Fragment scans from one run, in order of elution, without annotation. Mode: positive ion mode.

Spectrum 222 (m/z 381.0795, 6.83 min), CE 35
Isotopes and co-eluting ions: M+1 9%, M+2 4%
mz 311.9947 intens 100
mz 311.9919 intens 33
mz 312.9983 intens 26
mz 155.9970 intens 11
mz 312.9951 intens 11
mz 219.0266 intens 8
mz 201.0162 intens 6
mz 249.2063 intens 3

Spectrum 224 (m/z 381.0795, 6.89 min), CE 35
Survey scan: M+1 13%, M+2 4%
mz 311.9951 intens 100
mz 312.9984 intens 41
mz 363.0711 intens 23
mz 237.1482 intens 19
mz 202.2305 intens 18
mz 139.9337 intens 18
mz 341.6679 intens 17
mz 287.9702 intens 17
mz 332.7673 intens 16
mz 225.2662 intens 16
mz 277.2835 intens 16
mz 236.9572 intens 15
mz 122.9859 intens 14
mz 126.0865 intens 14
mz 362.8077 intens 14
mz 238.2546 intens 14
mz 208.1822 intens 14
mz 368.7981 intens 14
mz 205.0126 intens 14
mz 135.8418 intens 13
mz 167.0120 intens 13
mz 251.0527 intens 13

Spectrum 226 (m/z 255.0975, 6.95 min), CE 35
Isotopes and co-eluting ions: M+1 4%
mz 123.0552 intens 100
mz 149.8649 intens 80
mz 139.1100 intens 71
mz 108.8753 intens 70
mz 107.1250 intens 68
mz 87.0925 intens 68
mz 101.8760 intens 65
mz 149.0220 intens 65
mz 247.2153 intens 64
mz 129.9398 intens 61
mz 154.8471 intens 61
mz 149.8264 intens 60
mz 111.9304 intens 58
mz 77.9420 intens 57
mz 83.9248 intens 56
mz 237.0022 intens 56
mz 216.0703 intens 54
mz 117.1292 intens 53
mz 180.9777 intens 53
mz 96.9712 intens 53
mz 107.9858 intens 53
mz 201.1685 intens 52

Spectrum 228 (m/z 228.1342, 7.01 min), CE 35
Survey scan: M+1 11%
mz 169.0969 intens 100
mz 84.5484 intens 17
mz 228.1344 intens 5
mz 56.3656 intens 3

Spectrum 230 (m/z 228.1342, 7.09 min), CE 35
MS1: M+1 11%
mz 169.0969 intens 100
mz 84.5484 intens 15
mz 228.1345 intens 6
mz 56.3657 intens 3

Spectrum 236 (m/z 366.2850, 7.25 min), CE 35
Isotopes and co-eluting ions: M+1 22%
mz 203.0526 intens 100
mz 185.0420 intens 13
mz 249.2057 intens 13
mz 346.9924 intens 10
mz 204.0560 intens 6
mz 249.2041 intens 6
mz 169.9572 intens 4
mz 148.9275 intens 4
mz 199.7770 intens 3
mz 223.1391 intens 3
mz 344.7210 intens 3
mz 194.0769 intens 3
mz 240.7546 intens 3
mz 188.9754 intens 3
mz 101.0454 intens 3
mz 116.0961 intens 3
mz 191.2182 intens 3
mz 123.0678 intens 3
mz 247.7788 intens 3
mz 272.1970 intens 3
mz 347.0292 intens 3
mz 159.9823 intens 3

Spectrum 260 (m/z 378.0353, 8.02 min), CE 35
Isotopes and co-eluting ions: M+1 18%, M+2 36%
mz 308.0002 intens 100
mz 309.9972 intens 87
mz 309.0038 intens 80
mz 307.9978 intens 49
mz 309.9948 intens 37
mz 309.0011 intens 37
mz 154.0000 intens 21
mz 154.9985 intens 15
mz 103.0010 intens 3

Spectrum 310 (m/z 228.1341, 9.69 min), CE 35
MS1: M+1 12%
mz 169.0969 intens 100
mz 84.5484 intens 16
mz 228.1345 intens 9
mz 56.3657 intens 3

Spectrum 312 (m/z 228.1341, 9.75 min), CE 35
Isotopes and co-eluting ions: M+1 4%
mz 169.0969 intens 100
mz 84.5484 intens 15
mz 228.1344 intens 12
mz 56.3657 intens 3

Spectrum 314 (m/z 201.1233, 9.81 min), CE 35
mz 157.0969 intens 100
mz 201.1236 intens 72
mz 201.1222 intens 22
mz 150.8058 intens 22
mz 156.8626 intens 20
mz 93.1152 intens 20
mz 79.0731 intens 20
mz 194.9802 intens 19
mz 136.8692 intens 19
mz 82.1187 intens 18
mz 125.8678 intens 17
mz 72.0832 intens 17
mz 114.1337 intens 17
mz 165.8936 intens 17
mz 111.1059 intens 17
mz 105.0918 intens 16
mz 123.9647 intens 16
mz 131.0158 intens 16
mz 173.9124 intens 15
mz 113.9794 intens 15
mz 65.0607 intens 15
mz 173.9417 intens 15

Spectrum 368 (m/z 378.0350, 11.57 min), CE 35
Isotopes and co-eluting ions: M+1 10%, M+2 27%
mz 309.9970 intens 100
mz 307.9999 intens 59
mz 309.0033 intens 30
mz 154.9985 intens 16
mz 154.0000 intens 11

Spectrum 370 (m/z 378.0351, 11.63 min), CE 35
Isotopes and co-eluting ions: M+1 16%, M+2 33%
mz 308.0003 intens 100
mz 309.9971 intens 88
mz 309.0036 intens 74
mz 307.9978 intens 48
mz 309.9949 intens 37
mz 309.0011 intens 36
mz 154.0000 intens 21
mz 154.9985 intens 15
mz 103.0010 intens 3

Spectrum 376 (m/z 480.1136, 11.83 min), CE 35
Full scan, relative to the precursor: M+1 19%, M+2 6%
mz 333.0607 intens 100
mz 333.0571 intens 21
mz 315.0503 intens 4
mz 261.0396 intens 4

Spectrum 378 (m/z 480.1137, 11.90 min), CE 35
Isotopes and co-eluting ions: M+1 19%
mz 333.0607 intens 100
mz 333.0570 intens 21
mz 261.0396 intens 5
mz 315.0503 intens 5
mz 334.0642 intens 2

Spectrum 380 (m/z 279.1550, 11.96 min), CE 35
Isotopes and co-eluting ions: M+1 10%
mz 148.0606 intens 100
mz 132.1019 intens 19
mz 205.0854 intens 17
mz 74.0301 intens 16
mz 239.2441 intens 15
mz 70.9042 intens 13
mz 150.1883 intens 12
mz 81.9383 intens 12
mz 202.0162 intens 12
mz 159.0586 intens 12
mz 140.0538 intens 12
mz 234.0184 intens 11
mz 250.7509 intens 11
mz 238.0598 intens 10
mz 76.8964 intens 10
mz 88.9827 intens 10
mz 229.7734 intens 10
mz 84.9082 intens 10
mz 268.9084 intens 9
mz 254.8246 intens 9
mz 205.0816 intens 9
mz 247.9794 intens 9

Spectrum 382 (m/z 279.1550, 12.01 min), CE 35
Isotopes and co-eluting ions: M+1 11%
mz 148.0601 intens 100
mz 205.0856 intens 27
mz 74.0301 intens 19
mz 132.1019 intens 14
mz 197.0600 intens 13
mz 126.8560 intens 12
mz 141.8735 intens 11
mz 132.1032 intens 10
mz 161.8016 intens 10
mz 212.1781 intens 10
mz 186.1803 intens 10
mz 95.0045 intens 10
mz 155.9337 intens 9
mz 145.9716 intens 9
mz 193.0061 intens 9
mz 186.1908 intens 9
mz 131.8716 intens 9
mz 273.1251 intens 8
mz 149.1631 intens 8
mz 130.0143 intens 8
mz 138.0152 intens 8
mz 170.9461 intens 8

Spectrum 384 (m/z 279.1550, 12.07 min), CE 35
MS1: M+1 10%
mz 148.0605 intens 100
mz 100.0775 intens 10
mz 74.0300 intens 9
mz 206.2253 intens 9
mz 94.8756 intens 8
mz 205.0858 intens 8
mz 266.8987 intens 7
mz 119.0003 intens 7
mz 104.1211 intens 7
mz 98.0621 intens 7
mz 186.9486 intens 7
mz 157.0372 intens 7
mz 165.8807 intens 7
mz 203.2079 intens 7
mz 220.8119 intens 7
mz 246.0629 intens 7
mz 261.0928 intens 6
mz 197.9068 intens 6
mz 90.9841 intens 6
mz 69.0948 intens 6
mz 186.1517 intens 6
mz 165.8141 intens 6

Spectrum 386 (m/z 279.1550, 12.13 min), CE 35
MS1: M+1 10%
mz 148.0605 intens 100
mz 74.0301 intens 9
mz 145.1909 intens 4
mz 139.8482 intens 4
mz 132.1018 intens 4
mz 169.9350 intens 4
mz 89.9048 intens 4
mz 239.0425 intens 4
mz 221.7834 intens 4
mz 165.9731 intens 4
mz 122.0988 intens 4
mz 206.1352 intens 3
mz 234.1099 intens 3
mz 238.2263 intens 3
mz 193.9990 intens 3
mz 119.0134 intens 3
mz 105.0853 intens 3
mz 236.1976 intens 3
mz 67.0417 intens 3
mz 112.0453 intens 3
mz 224.0207 intens 3
mz 246.8771 intens 3

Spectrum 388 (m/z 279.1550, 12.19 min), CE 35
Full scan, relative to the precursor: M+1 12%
mz 148.0606 intens 100
mz 74.0301 intens 17
mz 132.1020 intens 7
mz 130.0497 intens 3
mz 262.1584 intens 3
mz 88.8794 intens 3
mz 138.9599 intens 3
mz 72.9547 intens 3
mz 207.8250 intens 3
mz 148.0371 intens 3
mz 212.0142 intens 3
mz 186.2062 intens 3
mz 172.9748 intens 2
mz 203.1549 intens 2
mz 170.0204 intens 2
mz 126.1226 intens 2
mz 237.1098 intens 2
mz 99.0275 intens 2
mz 95.1093 intens 2
mz 88.8656 intens 2
mz 76.9875 intens 2
mz 93.0052 intens 2

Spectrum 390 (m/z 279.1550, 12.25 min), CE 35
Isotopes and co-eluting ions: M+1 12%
mz 148.0603 intens 100
mz 74.0301 intens 12
mz 132.1019 intens 7
mz 279.1554 intens 6

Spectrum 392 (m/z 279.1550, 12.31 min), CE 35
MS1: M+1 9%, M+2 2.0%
mz 148.0602 intens 100
mz 74.0301 intens 15
mz 279.1553 intens 10
mz 132.1019 intens 6

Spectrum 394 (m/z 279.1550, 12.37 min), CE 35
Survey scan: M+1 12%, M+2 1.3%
mz 148.0602 intens 100
mz 74.0301 intens 14
mz 132.1018 intens 8
mz 279.1553 intens 6
mz 212.8674 intens 2

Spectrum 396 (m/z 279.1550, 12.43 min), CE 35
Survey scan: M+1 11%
mz 148.0602 intens 100
mz 74.0301 intens 15
mz 279.1553 intens 11
mz 132.1019 intens 9
mz 246.1999 intens 2
mz 100.9895 intens 2

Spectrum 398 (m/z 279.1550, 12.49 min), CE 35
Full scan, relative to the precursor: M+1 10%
mz 148.0607 intens 100
mz 74.0301 intens 14
mz 132.1020 intens 6
mz 279.1552 intens 3
mz 212.1022 intens 3
mz 79.9818 intens 2

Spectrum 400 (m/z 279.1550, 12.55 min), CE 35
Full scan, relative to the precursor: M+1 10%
mz 148.0605 intens 100
mz 74.0301 intens 11
mz 205.0859 intens 5
mz 132.1020 intens 5
mz 205.0846 intens 4
mz 135.8729 intens 3
mz 76.9168 intens 3
mz 81.8715 intens 3
mz 150.1518 intens 3
mz 208.8527 intens 3
mz 145.1436 intens 3
mz 116.0853 intens 3
mz 214.8076 intens 3
mz 238.2608 intens 3
mz 97.0023 intens 3
mz 208.1078 intens 3
mz 145.1176 intens 2
mz 138.0020 intens 2
mz 66.9598 intens 2
mz 103.0317 intens 2
mz 116.9650 intens 2
mz 238.2661 intens 2

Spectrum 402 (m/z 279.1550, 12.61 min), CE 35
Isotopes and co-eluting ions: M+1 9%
mz 148.0605 intens 100
mz 74.0301 intens 7
mz 205.0855 intens 6
mz 132.1019 intens 6
mz 219.2474 intens 5
mz 97.9340 intens 5
mz 138.0241 intens 4
mz 199.9790 intens 4
mz 75.0164 intens 4
mz 214.7724 intens 4
mz 162.9512 intens 4
mz 72.9063 intens 4
mz 262.1893 intens 4
mz 241.9103 intens 4
mz 172.8781 intens 4
mz 87.8647 intens 4
mz 100.1247 intens 4
mz 259.8839 intens 4
mz 126.1360 intens 3
mz 211.1188 intens 3
mz 181.8996 intens 3
mz 251.8230 intens 3

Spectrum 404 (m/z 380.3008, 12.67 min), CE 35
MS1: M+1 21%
mz 249.2062 intens 100
mz 311.9951 intens 81
mz 249.2041 intens 27
mz 311.9917 intens 15
mz 312.9981 intens 3
mz 155.9978 intens 3
mz 148.9149 intens 2

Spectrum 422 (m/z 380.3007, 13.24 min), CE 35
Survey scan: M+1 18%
mz 249.2062 intens 100
mz 311.9951 intens 67
mz 249.2041 intens 25
mz 311.9917 intens 12
mz 155.9979 intens 2
mz 184.1126 intens 2
mz 197.0701 intens 2

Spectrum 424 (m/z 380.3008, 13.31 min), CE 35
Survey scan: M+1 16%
mz 249.2059 intens 100
mz 311.9948 intens 34
mz 155.9975 intens 3

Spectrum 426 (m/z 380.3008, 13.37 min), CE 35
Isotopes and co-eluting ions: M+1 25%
mz 249.2057 intens 100
mz 311.9948 intens 26
mz 155.9973 intens 2

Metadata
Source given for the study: Lotus japonicus
Acquired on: LTQ-FT (Thermo Fisher Scientific)
This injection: organism: Lotus japonicus; tissue: flower; ecotype: MG-20
Project: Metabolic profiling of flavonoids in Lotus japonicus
